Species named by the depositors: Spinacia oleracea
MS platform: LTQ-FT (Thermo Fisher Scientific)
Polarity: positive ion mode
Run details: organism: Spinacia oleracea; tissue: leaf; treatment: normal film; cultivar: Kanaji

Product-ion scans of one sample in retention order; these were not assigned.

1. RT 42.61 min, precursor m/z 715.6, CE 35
{333.4, 19}
{429.8, 38}
{430.9, 16}
{435.3, 13}
{466.2, 18}
{498.6, 23}
{501.4, 8}
{516.5, 15}
{535.4, 30}
{679.1, 9}
{697.4, 100}
{702.8, 51}

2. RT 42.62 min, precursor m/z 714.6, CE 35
{336.7, 2}
{516.6, 3}
{534.3, 11}
{545.0, 5}
{572.6, 2}
{656.1, 3}
{683.6, 3}
{696.3, 100}

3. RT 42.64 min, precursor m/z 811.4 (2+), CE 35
{665.8, 16}
{666.6, 23}
{679.8, 49}
{680.5, 63}
{722.3, 16}
{723.0, 19}
{736.2, 70}
{737.0, 100}
{788.1, 26}
{1065.4, 15}
{1164.5, 29}
{1165.4, 21}
{1221.4, 15}
{1222.5, 13}

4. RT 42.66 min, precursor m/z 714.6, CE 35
{262.3, 6}
{280.4, 4}
{534.3, 14}
{696.4, 100}

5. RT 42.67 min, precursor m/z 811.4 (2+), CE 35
{665.8, 16}
{666.5, 23}
{679.7, 38}
{680.4, 66}
{722.6, 21}
{736.2, 56}
{737.0, 100}
{788.1, 20}
{793.1, 8}
{1065.4, 13}
{1164.5, 24}
{1165.5, 23}
{1221.4, 13}
{1222.5, 12}

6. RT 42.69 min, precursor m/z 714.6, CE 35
{397.8, 3}
{516.3, 2}
{534.3, 30}
{553.8, 9}
{573.4, 3}
{625.5, 2}
{639.5, 3}
{670.1, 3}
{671.3, 2}
{695.8, 11}
{696.4, 100}

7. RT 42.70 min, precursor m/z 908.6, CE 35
{313.3, 29}
{314.3, 9}
{393.2, 3}
{436.1, 27}
{437.2, 6}
{454.1, 100}
{455.1, 30}
{845.2, 2}

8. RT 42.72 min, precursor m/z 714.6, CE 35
{349.3, 2}
{404.3, 3}
{534.4, 7}
{553.5, 4}
{661.4, 2}
{696.3, 100}

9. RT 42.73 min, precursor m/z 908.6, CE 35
{282.2, 3}
{313.3, 32}
{314.5, 7}
{393.1, 5}
{436.1, 21}
{437.1, 4}
{453.5, 3}
{454.1, 100}
{455.1, 14}
{845.8, 2}

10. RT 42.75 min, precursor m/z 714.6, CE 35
{534.4, 11}
{553.7, 3}
{573.5, 4}
{696.2, 100}

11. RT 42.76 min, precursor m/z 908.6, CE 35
{282.4, 3}
{313.4, 25}
{393.2, 4}
{436.1, 27}
{437.3, 2}
{454.1, 100}
{455.2, 8}

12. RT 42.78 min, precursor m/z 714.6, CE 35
{262.4, 5}
{431.7, 3}
{448.2, 2}
{516.5, 4}
{533.3, 3}
{534.3, 23}
{552.2, 2}
{573.6, 2}
{695.7, 21}
{696.4, 100}

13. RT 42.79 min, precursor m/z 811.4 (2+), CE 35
{666.0, 24}
{680.1, 66}
{681.0, 10}
{722.4, 11}
{723.2, 13}
{736.6, 100}
{737.5, 15}
{788.1, 14}
{793.3, 7}
{1065.4, 9}
{1164.4, 17}
{1165.4, 12}
{1221.5, 8}
{1222.4, 10}

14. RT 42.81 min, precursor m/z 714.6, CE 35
{349.2, 4}
{516.4, 5}
{534.3, 21}
{553.6, 5}
{573.4, 3}
{582.6, 3}
{585.4, 3}
{599.3, 2}
{641.1, 2}
{654.4, 2}
{696.3, 100}

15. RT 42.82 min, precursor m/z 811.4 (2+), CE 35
{666.0, 23}
{680.0, 72}
{681.0, 13}
{722.3, 13}
{723.1, 10}
{736.5, 100}
{737.4, 21}
{788.1, 16}
{793.7, 10}
{1065.5, 8}
{1164.5, 24}
{1165.5, 14}
{1221.4, 10}
{1222.5, 9}

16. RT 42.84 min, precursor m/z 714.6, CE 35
{262.6, 3}
{317.4, 3}
{516.6, 5}
{534.3, 15}
{553.5, 5}
{670.1, 2}
{676.0, 2}
{696.4, 100}

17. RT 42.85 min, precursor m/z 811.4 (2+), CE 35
{665.7, 13}
{666.5, 22}
{680.1, 92}
{680.9, 22}
{722.8, 28}
{736.3, 56}
{737.0, 100}
{788.2, 17}
{793.7, 12}
{1065.3, 12}
{1164.5, 29}
{1165.5, 21}
{1221.5, 16}
{1222.5, 16}

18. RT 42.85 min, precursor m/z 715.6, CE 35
{285.5, 19}
{313.2, 7}
{349.3, 28}
{448.2, 5}
{452.6, 7}
{454.1, 5}
{468.3, 19}
{488.4, 45}
{517.4, 5}
{535.4, 27}
{553.3, 10}
{617.3, 5}
{683.4, 16}
{697.4, 100}

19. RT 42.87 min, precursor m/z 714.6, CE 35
{516.4, 5}
{534.4, 23}
{551.7, 2}
{552.7, 2}
{553.4, 2}
{554.0, 3}
{556.6, 3}
{573.5, 4}
{671.5, 3}
{696.4, 100}

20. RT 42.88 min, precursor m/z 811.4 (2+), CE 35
{666.1, 32}
{680.1, 100}
{681.0, 18}
{722.7, 25}
{736.2, 67}
{737.0, 91}
{788.1, 26}
{789.0, 9}
{1065.4, 12}
{1066.3, 9}
{1164.5, 26}
{1165.5, 21}
{1221.5, 14}
{1222.5, 11}

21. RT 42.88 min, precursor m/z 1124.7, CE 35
{863.4, 4}
{864.5, 3}
{949.6, 2}
{994.6, 7}
{995.6, 7}
{1037.6, 4}
{1038.6, 6}
{1065.6, 75}
{1066.5, 100}
{1067.6, 5}
{1095.6, 2}
{1096.7, 3}
{1105.6, 18}
{1106.6, 26}

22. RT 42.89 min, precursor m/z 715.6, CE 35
{229.3, 11}
{313.2, 16}
{317.3, 12}
{368.3, 20}
{457.1, 10}
{488.6, 12}
{535.7, 10}
{539.5, 14}
{553.5, 29}
{554.5, 29}
{610.6, 11}
{633.5, 54}
{669.4, 11}
{697.2, 100}

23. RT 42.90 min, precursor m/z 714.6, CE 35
{262.1, 3}
{507.4, 3}
{516.4, 5}
{534.3, 19}
{696.3, 100}

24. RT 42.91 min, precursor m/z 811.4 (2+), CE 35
{665.8, 13}
{666.6, 18}
{680.1, 100}
{681.0, 18}
{722.6, 27}
{736.3, 84}
{737.1, 93}
{788.1, 19}
{793.2, 13}
{1065.4, 14}
{1164.4, 32}
{1165.5, 21}
{1221.5, 14}
{1222.5, 14}

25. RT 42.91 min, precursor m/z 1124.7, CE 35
{864.5, 4}
{949.5, 2}
{994.6, 6}
{995.6, 8}
{1037.5, 3}
{1038.6, 5}
{1062.7, 2}
{1065.5, 52}
{1066.6, 100}
{1067.5, 7}
{1096.5, 4}
{1105.6, 13}
{1106.6, 27}

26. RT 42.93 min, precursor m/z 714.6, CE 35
{262.3, 3}
{534.2, 15}
{553.4, 5}
{670.9, 2}
{696.4, 100}

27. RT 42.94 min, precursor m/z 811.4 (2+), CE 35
{665.8, 20}
{666.5, 23}
{680.0, 100}
{680.9, 20}
{722.3, 14}
{736.2, 72}
{736.8, 81}
{737.5, 25}
{787.8, 14}
{788.5, 19}
{1065.4, 15}
{1164.4, 30}
{1165.4, 20}
{1221.5, 18}

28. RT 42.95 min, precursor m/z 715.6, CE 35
{373.0, 9}
{488.5, 16}
{534.3, 29}
{535.3, 20}
{554.1, 23}
{599.8, 7}
{617.6, 19}
{671.6, 16}
{683.2, 18}
{697.1, 100}
{697.7, 12}
{698.9, 7}

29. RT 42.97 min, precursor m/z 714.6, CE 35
{262.4, 3}
{396.3, 2}
{516.4, 7}
{533.9, 5}
{534.6, 8}
{573.5, 2}
{695.7, 5}
{696.4, 100}

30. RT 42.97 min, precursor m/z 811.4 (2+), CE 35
{665.8, 11}
{666.4, 11}
{680.1, 69}
{680.9, 10}
{722.3, 9}
{723.0, 10}
{736.5, 100}
{737.4, 15}
{788.1, 15}
{793.5, 8}
{1065.5, 10}
{1164.4, 20}
{1165.4, 14}
{1221.4, 10}

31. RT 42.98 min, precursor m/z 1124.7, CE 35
{863.4, 4}
{864.4, 3}
{994.5, 8}
{995.5, 9}
{1037.6, 5}
{1038.6, 6}
{1062.7, 2}
{1065.6, 83}
{1066.6, 100}
{1067.6, 4}
{1095.6, 3}
{1096.6, 4}
{1105.6, 17}
{1106.6, 27}

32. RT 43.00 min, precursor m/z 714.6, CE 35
{516.4, 6}
{534.1, 6}
{534.8, 6}
{553.6, 3}
{573.7, 5}
{599.7, 4}
{696.2, 100}

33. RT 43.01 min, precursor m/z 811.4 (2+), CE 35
{666.0, 28}
{679.8, 43}
{680.4, 70}
{722.7, 29}
{736.3, 71}
{736.9, 100}
{788.4, 13}
{793.2, 11}
{1065.3, 12}
{1066.4, 11}
{1164.5, 22}
{1165.5, 23}
{1221.5, 14}
{1222.4, 11}

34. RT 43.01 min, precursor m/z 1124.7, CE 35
{864.4, 4}
{899.5, 2}
{949.7, 2}
{994.5, 2}
{995.6, 9}
{1038.6, 6}
{1062.7, 2}
{1065.7, 29}
{1066.6, 100}
{1067.6, 8}
{1096.6, 3}
{1105.7, 6}
{1106.6, 26}

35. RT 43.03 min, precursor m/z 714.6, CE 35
{235.2, 2}
{398.3, 2}
{445.5, 2}
{534.3, 18}
{573.5, 3}
{696.2, 100}
{696.8, 6}

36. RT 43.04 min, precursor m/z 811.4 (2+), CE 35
{666.1, 22}
{680.1, 71}
{680.9, 20}
{723.0, 13}
{736.6, 100}
{737.4, 27}
{788.2, 18}
{794.1, 8}
{1065.4, 8}
{1066.4, 8}
{1164.5, 20}
{1165.5, 17}
{1221.5, 11}
{1222.5, 11}

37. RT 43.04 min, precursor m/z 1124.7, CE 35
{863.5, 4}
{864.5, 4}
{898.5, 2}
{994.5, 9}
{995.6, 8}
{1037.6, 6}
{1038.6, 6}
{1065.6, 100}
{1066.6, 89}
{1067.5, 4}
{1095.5, 3}
{1096.6, 3}
{1105.6, 23}
{1106.6, 23}

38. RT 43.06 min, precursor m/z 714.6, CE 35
{516.5, 8}
{534.2, 20}
{610.0, 4}
{653.6, 3}
{691.3, 2}
{695.8, 19}
{696.5, 100}

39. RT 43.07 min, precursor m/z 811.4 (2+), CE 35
{666.1, 22}
{679.7, 38}
{680.3, 40}
{681.0, 11}
{722.6, 16}
{727.9, 9}
{736.6, 100}
{737.5, 15}
{788.2, 15}
{793.1, 9}
{1065.4, 9}
{1164.5, 24}
{1165.5, 17}
{1221.5, 11}

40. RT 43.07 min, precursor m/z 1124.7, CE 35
{863.5, 4}
{864.6, 3}
{898.5, 2}
{994.5, 8}
{995.6, 7}
{1037.6, 5}
{1038.6, 5}
{1065.6, 100}
{1066.6, 89}
{1067.6, 4}
{1095.5, 3}
{1096.6, 3}
{1105.6, 24}
{1106.6, 23}

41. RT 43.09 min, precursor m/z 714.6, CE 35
{516.4, 6}
{534.4, 18}
{583.4, 3}
{696.3, 100}

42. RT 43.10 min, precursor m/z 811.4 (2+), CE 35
{665.8, 13}
{666.5, 13}
{679.7, 33}
{680.5, 52}
{722.7, 17}
{736.6, 100}
{737.5, 17}
{787.7, 7}
{788.5, 11}
{1065.4, 7}
{1164.5, 18}
{1165.5, 15}
{1221.5, 11}
{1222.5, 8}

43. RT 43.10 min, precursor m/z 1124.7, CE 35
{863.5, 2}
{864.5, 3}
{949.6, 2}
{994.5, 5}
{995.5, 9}
{1037.6, 3}
{1038.6, 7}
{1065.6, 53}
{1066.6, 100}
{1067.6, 5}
{1096.6, 3}
{1105.6, 12}
{1106.6, 26}

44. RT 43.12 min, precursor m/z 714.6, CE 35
{262.3, 3}
{309.5, 5}
{476.3, 3}
{534.4, 19}
{564.2, 4}
{573.0, 3}
{696.3, 100}

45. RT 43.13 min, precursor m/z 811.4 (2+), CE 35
{666.1, 21}
{680.0, 65}
{680.9, 13}
{722.7, 18}
{736.6, 100}
{737.4, 16}
{787.7, 7}
{788.6, 12}
{793.1, 10}
{1065.4, 8}
{1164.5, 21}
{1165.5, 12}
{1221.5, 9}
{1222.5, 9}

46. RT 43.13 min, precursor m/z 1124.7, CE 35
{863.5, 3}
{864.6, 3}
{948.6, 2}
{994.5, 9}
{995.6, 8}
{1037.5, 5}
{1038.6, 6}
{1065.5, 90}
{1066.6, 100}
{1067.6, 5}
{1095.6, 3}
{1096.6, 4}
{1105.6, 22}
{1106.6, 26}

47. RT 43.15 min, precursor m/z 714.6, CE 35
{516.3, 6}
{534.4, 22}
{542.4, 3}
{554.2, 4}
{635.2, 2}
{696.3, 100}
{698.3, 2}

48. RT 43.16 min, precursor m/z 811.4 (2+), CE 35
{665.9, 22}
{666.5, 20}
{679.8, 70}
{680.5, 64}
{722.6, 32}
{736.3, 97}
{737.0, 100}
{788.0, 24}
{793.1, 12}
{1065.4, 13}
{1164.4, 36}
{1165.5, 20}
{1221.5, 20}
{1222.5, 13}

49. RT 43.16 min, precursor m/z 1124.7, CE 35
{863.4, 3}
{864.5, 3}
{994.5, 5}
{995.6, 9}
{1037.6, 3}
{1038.6, 6}
{1062.7, 2}
{1065.6, 52}
{1066.5, 100}
{1067.6, 4}
{1096.6, 4}
{1105.6, 11}
{1106.6, 27}

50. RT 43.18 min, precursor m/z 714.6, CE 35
{534.3, 8}
{599.6, 4}
{678.5, 3}
{691.8, 2}
{696.3, 100}
{698.5, 2}

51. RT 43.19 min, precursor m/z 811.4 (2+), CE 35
{666.1, 22}
{680.1, 75}
{680.8, 9}
{722.3, 9}
{722.9, 9}
{736.6, 100}
{737.5, 16}
{787.8, 9}
{788.6, 9}
{1065.4, 8}
{1164.4, 20}
{1165.5, 13}
{1221.6, 9}
{1222.5, 8}

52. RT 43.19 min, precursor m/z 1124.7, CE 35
{863.4, 4}
{864.4, 3}
{949.7, 3}
{994.5, 9}
{995.5, 7}
{1037.6, 5}
{1038.6, 6}
{1065.6, 100}
{1066.6, 91}
{1067.6, 3}
{1095.6, 3}
{1096.7, 4}
{1105.6, 24}
{1106.6, 24}

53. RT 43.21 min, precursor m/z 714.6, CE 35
{414.3, 2}
{471.3, 2}
{482.0, 3}
{516.4, 9}
{526.8, 3}
{534.4, 9}
{551.7, 3}
{573.6, 6}
{580.5, 2}
{582.7, 5}
{696.3, 100}

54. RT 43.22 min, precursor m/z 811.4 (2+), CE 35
{665.8, 16}
{666.5, 20}
{680.0, 100}
{681.0, 23}
{722.5, 27}
{736.3, 78}
{737.0, 93}
{788.4, 14}
{1065.3, 14}
{1066.4, 12}
{1164.5, 28}
{1165.5, 25}
{1221.5, 17}
{1222.6, 13}

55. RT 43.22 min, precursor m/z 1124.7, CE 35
{863.5, 4}
{864.5, 4}
{949.7, 3}
{994.6, 6}
{995.6, 9}
{1037.6, 5}
{1038.5, 7}
{1065.6, 83}
{1066.6, 100}
{1067.6, 7}
{1095.6, 3}
{1096.7, 4}
{1105.6, 19}
{1106.6, 29}

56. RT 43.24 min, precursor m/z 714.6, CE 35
{261.9, 2}
{300.5, 4}
{485.1, 6}
{487.1, 2}
{534.3, 11}
{545.4, 3}
{573.4, 5}
{585.2, 6}
{628.9, 3}
{696.3, 100}
{697.8, 5}

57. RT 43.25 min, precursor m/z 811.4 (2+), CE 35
{666.0, 31}
{680.0, 92}
{680.9, 19}
{722.6, 25}
{736.2, 75}
{737.0, 100}
{788.1, 21}
{793.2, 12}
{994.4, 9}
{1065.3, 12}
{1164.5, 29}
{1165.5, 19}
{1221.5, 13}
{1222.5, 13}

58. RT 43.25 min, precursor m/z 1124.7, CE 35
{863.4, 4}
{864.5, 3}
{898.5, 2}
{994.6, 9}
{995.6, 8}
{1037.6, 6}
{1038.6, 6}
{1065.6, 100}
{1066.6, 98}
{1067.7, 5}
{1095.6, 3}
{1096.6, 3}
{1105.5, 23}
{1106.6, 29}

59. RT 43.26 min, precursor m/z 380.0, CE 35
{310.2, 15}
{311.2, 46}
{312.0, 100}

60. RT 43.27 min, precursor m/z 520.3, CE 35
{184.1, 35}
{502.3, 100}

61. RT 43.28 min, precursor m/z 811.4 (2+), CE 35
{666.1, 23}
{680.1, 69}
{681.0, 11}
{722.3, 9}
{723.0, 13}
{736.5, 100}
{737.4, 19}
{788.0, 15}
{793.6, 7}
{1065.4, 8}
{1164.5, 21}
{1165.5, 12}
{1221.5, 11}
{1222.5, 8}

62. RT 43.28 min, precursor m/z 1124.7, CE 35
{863.6, 4}
{864.5, 4}
{949.7, 3}
{994.5, 8}
{995.6, 9}
{1037.5, 5}
{1038.6, 6}
{1065.6, 92}
{1066.6, 100}
{1067.7, 6}
{1095.6, 3}
{1096.6, 3}
{1105.6, 21}
{1106.6, 27}

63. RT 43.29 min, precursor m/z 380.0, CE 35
{310.2, 11}
{311.2, 40}
{312.0, 100}

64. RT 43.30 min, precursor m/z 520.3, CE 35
{184.2, 37}
{502.3, 100}

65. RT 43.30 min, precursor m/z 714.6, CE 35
{262.3, 5}
{473.2, 3}
{478.6, 2}
{504.5, 5}
{516.4, 13}
{534.3, 10}
{573.5, 8}
{617.2, 4}
{635.4, 2}
{656.5, 3}
{658.8, 2}
{680.2, 4}
{696.4, 100}

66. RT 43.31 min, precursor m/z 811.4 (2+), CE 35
{666.0, 36}
{679.8, 49}
{680.4, 60}
{722.6, 25}
{727.6, 11}
{736.2, 65}
{737.0, 100}
{787.7, 11}
{788.6, 15}
{1065.4, 14}
{1164.4, 30}
{1165.5, 22}
{1221.6, 15}
{1222.5, 12}

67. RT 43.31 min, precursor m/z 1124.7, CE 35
{863.5, 3}
{864.4, 4}
{949.6, 2}
{994.5, 4}
{995.5, 9}
{1037.6, 2}
{1038.6, 6}
{1062.7, 2}
{1065.7, 59}
{1066.6, 100}
{1067.7, 5}
{1096.5, 4}
{1105.5, 9}
{1106.6, 30}

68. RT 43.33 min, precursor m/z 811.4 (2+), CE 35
{666.1, 21}
{680.2, 67}
{681.1, 16}
{722.8, 21}
{728.1, 8}
{736.6, 100}
{737.4, 22}
{787.8, 8}
{788.6, 9}
{1065.4, 8}
{1066.4, 9}
{1164.5, 13}
{1165.5, 21}
{1222.5, 10}

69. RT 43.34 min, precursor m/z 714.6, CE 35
{225.0, 5}
{262.1, 2}
{293.0, 3}
{345.7, 3}
{438.0, 3}
{516.5, 5}
{534.5, 27}
{572.6, 4}
{573.3, 8}
{639.8, 2}
{671.5, 2}
{685.6, 3}
{687.5, 2}
{696.3, 100}

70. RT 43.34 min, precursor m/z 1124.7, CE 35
{864.5, 4}
{949.6, 3}
{994.5, 3}
{995.6, 9}
{1037.6, 2}
{1038.6, 8}
{1062.6, 2}
{1065.7, 38}
{1066.6, 100}
{1067.7, 8}
{1096.6, 4}
{1105.7, 8}
{1106.6, 27}
{1107.7, 3}

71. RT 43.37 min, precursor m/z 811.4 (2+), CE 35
{665.8, 26}
{666.5, 18}
{679.7, 76}
{680.4, 76}
{722.5, 28}
{736.3, 97}
{737.0, 100}
{788.0, 29}
{793.1, 16}
{1065.4, 16}
{1164.5, 31}
{1165.5, 25}
{1221.5, 21}
{1222.5, 18}

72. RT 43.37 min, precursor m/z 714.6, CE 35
{262.4, 3}
{323.0, 3}
{516.3, 3}
{534.3, 9}
{553.5, 8}
{573.3, 5}
{583.2, 5}
{599.5, 4}
{610.1, 3}
{616.0, 5}
{653.2, 7}
{668.0, 3}
{678.3, 3}
{696.4, 100}

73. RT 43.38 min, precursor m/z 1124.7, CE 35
{863.4, 5}
{864.5, 3}
{948.5, 2}
{994.6, 9}
{995.6, 7}
{1037.6, 6}
{1038.6, 5}
{1065.6, 100}
{1066.6, 77}
{1067.5, 3}
{1095.6, 3}
{1096.6, 3}
{1105.5, 22}
{1106.5, 22}

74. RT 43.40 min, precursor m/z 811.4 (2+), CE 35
{666.1, 23}
{680.0, 67}
{681.0, 13}
{722.3, 8}
{723.1, 14}
{736.6, 100}
{737.5, 16}
{788.0, 17}
{793.6, 7}
{1065.4, 10}
{1164.5, 20}
{1165.5, 12}
{1221.4, 9}
{1222.4, 8}

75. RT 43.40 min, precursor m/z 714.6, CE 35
{228.2, 4}
{262.4, 4}
{388.0, 3}
{475.2, 3}
{502.2, 3}
{504.2, 2}
{534.3, 17}
{599.4, 2}
{616.3, 4}
{626.3, 3}
{661.5, 2}
{682.1, 9}
{696.3, 100}

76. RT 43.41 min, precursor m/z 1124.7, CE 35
{863.3, 4}
{864.5, 3}
{949.5, 3}
{994.6, 7}
{995.6, 9}
{1037.6, 5}
{1038.6, 7}
{1065.6, 83}
{1066.6, 100}
{1067.6, 4}
{1095.6, 2}
{1096.7, 3}
{1105.6, 19}
{1106.6, 28}

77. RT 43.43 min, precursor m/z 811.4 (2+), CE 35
{666.0, 36}
{679.7, 63}
{680.4, 69}
{722.6, 24}
{736.2, 88}
{737.0, 100}
{788.1, 26}
{793.2, 16}
{1065.4, 17}
{1066.4, 11}
{1164.5, 38}
{1165.5, 26}
{1221.5, 19}
{1222.5, 11}

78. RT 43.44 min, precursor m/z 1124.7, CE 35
{863.4, 3}
{864.5, 4}
{994.5, 8}
{995.5, 9}
{1037.5, 5}
{1038.6, 6}
{1062.6, 2}
{1065.6, 75}
{1066.6, 100}
{1067.5, 6}
{1095.5, 3}
{1096.7, 3}
{1105.6, 19}
{1106.6, 27}

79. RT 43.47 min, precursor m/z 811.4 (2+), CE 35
{666.1, 22}
{679.8, 34}
{680.5, 44}
{722.3, 8}
{723.0, 13}
{736.6, 100}
{737.4, 23}
{788.5, 10}
{793.1, 9}
{1065.4, 9}
{1164.5, 17}
{1165.5, 14}
{1221.5, 10}
{1222.5, 9}

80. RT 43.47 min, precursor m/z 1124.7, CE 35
{863.4, 2}
{864.4, 4}
{994.6, 4}
{995.6, 8}
{1037.6, 3}
{1038.6, 6}
{1065.6, 52}
{1066.5, 100}
{1067.6, 5}
{1096.7, 4}
{1105.6, 11}
{1106.6, 26}

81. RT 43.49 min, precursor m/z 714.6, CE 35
{238.3, 3}
{417.3, 3}
{476.4, 8}
{525.3, 4}
{534.4, 6}
{573.4, 6}
{635.2, 5}
{691.9, 3}
{696.2, 100}
{696.8, 3}
{697.6, 3}

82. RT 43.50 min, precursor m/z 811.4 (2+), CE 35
{666.1, 21}
{680.1, 66}
{681.0, 13}
{722.7, 18}
{727.7, 6}
{736.6, 100}
{737.5, 16}
{788.2, 13}
{793.4, 10}
{1065.4, 9}
{1164.5, 19}
{1165.5, 14}
{1221.5, 9}
{1222.5, 9}

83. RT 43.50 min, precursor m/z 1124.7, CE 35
{863.5, 3}
{864.5, 3}
{949.7, 2}
{994.6, 9}
{995.6, 8}
{1037.6, 5}
{1038.6, 6}
{1065.6, 100}
{1066.6, 93}
{1067.5, 5}
{1095.5, 3}
{1096.5, 3}
{1105.5, 22}
{1106.6, 26}

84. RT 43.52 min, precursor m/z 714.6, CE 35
{262.4, 2}
{323.6, 3}
{573.9, 11}
{583.3, 5}
{605.5, 3}
{616.0, 3}
{635.3, 3}
{696.3, 100}

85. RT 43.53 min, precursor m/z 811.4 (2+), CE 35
{666.0, 27}
{679.8, 52}
{680.5, 65}
{722.6, 25}
{736.2, 64}
{737.0, 100}
{788.1, 19}
{793.0, 12}
{994.4, 8}
{1065.4, 15}
{1164.5, 26}
{1165.5, 20}
{1221.5, 13}
{1222.5, 15}

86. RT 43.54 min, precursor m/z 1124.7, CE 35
{863.5, 4}
{864.5, 4}
{994.5, 5}
{995.5, 7}
{1037.5, 4}
{1038.6, 7}
{1065.5, 62}
{1066.6, 100}
{1067.6, 4}
{1095.6, 2}
{1096.6, 3}
{1105.6, 16}
{1106.6, 25}

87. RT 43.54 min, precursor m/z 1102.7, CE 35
{339.1, 9}
{485.2, 21}
{486.2, 25}
{504.1, 7}
{607.3, 13}
{608.3, 7}
{647.3, 24}
{648.3, 33}
{665.2, 78}
{666.3, 100}
{971.4, 7}
{1044.4, 23}
{1083.4, 9}
{1084.5, 41}

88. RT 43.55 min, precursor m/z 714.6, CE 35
{319.2, 3}
{356.3, 3}
{442.7, 4}
{455.3, 3}
{534.3, 10}
{573.3, 3}
{589.2, 3}
{691.8, 2}
{696.3, 100}
{697.5, 2}

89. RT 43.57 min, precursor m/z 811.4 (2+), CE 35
{666.0, 24}
{680.0, 72}
{681.0, 12}
{722.3, 9}
{723.1, 10}
{727.7, 8}
{736.6, 100}
{737.4, 19}
{788.1, 16}
{1065.4, 9}
{1164.5, 18}
{1165.5, 15}
{1221.4, 10}
{1222.5, 8}

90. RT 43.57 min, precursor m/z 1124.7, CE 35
{863.5, 2}
{864.5, 4}
{994.5, 3}
{995.5, 9}
{1037.5, 2}
{1038.6, 8}
{1062.6, 2}
{1065.8, 49}
{1066.6, 100}
{1067.6, 7}
{1096.7, 4}
{1105.8, 11}
{1106.6, 25}
{1107.7, 2}

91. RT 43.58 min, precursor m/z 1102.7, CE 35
{339.2, 9}
{485.3, 20}
{486.3, 19}
{504.2, 10}
{607.2, 11}
{647.2, 28}
{648.3, 25}
{665.2, 100}
{666.2, 97}
{892.3, 15}
{893.3, 10}
{1044.5, 23}
{1083.5, 10}
{1084.5, 37}
